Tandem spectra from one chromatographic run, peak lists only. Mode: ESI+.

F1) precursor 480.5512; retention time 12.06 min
* 478.712 -> 100;
* 464.722 -> 68;
* 424.765 -> 69;
* 363.977 -> 66;
* 361.312 -> 71;
* 241.017 -> 65;
* 201.055 -> 84;
* 144.913 -> 68;
* 126.080 -> 63;
* 103.082 -> 73

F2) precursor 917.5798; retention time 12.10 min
* 645.596 -> 30;
* 640.615 -> 35;
* 639.609 -> 75;
* 607.567 -> 23;
* 580.555 -> 50;
* 579.561 -> 100;
* 565.534 -> 45;
* 552.560 -> 22;
* 537.501 -> 25;
* 521.525 -> 19

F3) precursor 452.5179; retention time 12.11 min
* 450.728 -> 90;
* 450.424 -> 90;
* 449.702 -> 96;
* 262.163 -> 78;
* 256.913 -> 90;
* 254.900 -> 100;
* 246.082 -> 98;
* 191.074 -> 88;
* 181.074 -> 90;
* 159.045 -> 78

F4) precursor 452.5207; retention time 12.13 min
* 420.155 -> 79;
* 371.342 -> 100;
* 320.780 -> 77;
* 305.848 -> 88;
* 250.048 -> 83;
* 229.978 -> 87;
* 225.203 -> 98;
* 189.074 -> 90;
* 179.071 -> 98;
* 176.049 -> 77

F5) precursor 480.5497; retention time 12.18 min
* 478.506 -> 100;
* 477.507 -> 72;
* 415.298 -> 48;
* 338.917 -> 53;
* 282.722 -> 57;
* 247.145 -> 49;
* 246.142 -> 57;
* 236.281 -> 49;
* 227.010 -> 46;
* 125.090 -> 43

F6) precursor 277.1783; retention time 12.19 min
* 275.241 -> 91;
* 275.191 -> 89;
* 257.123 -> 75;
* 254.127 -> 66;
* 236.119 -> 83;
* 222.060 -> 74;
* 171.014 -> 100;
* 128.087 -> 83;
* 114.974 -> 92

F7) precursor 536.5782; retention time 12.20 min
* 536.586 -> 89;
* 534.696 -> 87;
* 534.548 -> 86;
* 378.388 -> 90;
* 281.121 -> 92;
* 273.718 -> 89;
* 268.334 -> 81;
* 267.845 -> 97;
* 116.137 -> 100;
* 102.115 -> 90

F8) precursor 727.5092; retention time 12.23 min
* 725.864 -> 6;
* 688.789 -> 14;
* 687.809 -> 9;
* 686.796 -> 71;
* 685.790 -> 100;
* 389.467 -> 15;
* 371.448 -> 8;
* 363.399 -> 8;
* 249.285 -> 5;
* 237.245 -> 6

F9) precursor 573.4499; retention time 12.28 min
* 571.727 -> 100;
* 571.643 -> 10;
* 570.753 -> 9;
* 570.719 -> 9;
* 570.644 -> 9;
* 475.717 -> 12;
* 457.068 -> 9;
* 345.414 -> 11;
* 321.893 -> 9;
* 227.080 -> 9

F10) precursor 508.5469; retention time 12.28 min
* 508.552 -> 87;
* 506.777 -> 88;
* 506.611 -> 62;
* 505.659 -> 100;
* 488.678 -> 43;
* 467.168 -> 53;
* 439.383 -> 95;
* 271.095 -> 43;
* 209.235 -> 55;
* 203.206 -> 55

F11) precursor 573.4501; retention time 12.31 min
* 571.575 -> 100;
* 510.651 -> 19;
* 363.023 -> 17;
* 347.343 -> 17;
* 347.317 -> 21;
* 346.328 -> 18;
* 323.302 -> 16;
* 315.278 -> 28;
* 141.134 -> 18;
* 137.140 -> 17

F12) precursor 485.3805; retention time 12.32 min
* 485.374 -> 100;
* 483.409 -> 14;
* 483.362 -> 20;
* 480.700 -> 9;
* 447.355 -> 16;
* 445.360 -> 9;
* 299.204 -> 9;
* 258.096 -> 9;
* 252.215 -> 9;
* 163.072 -> 11

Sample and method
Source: Cyanobacteria
MS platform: maXis
Method: maXis instrument
Study: Cyanobacterial collection Plate31
Repository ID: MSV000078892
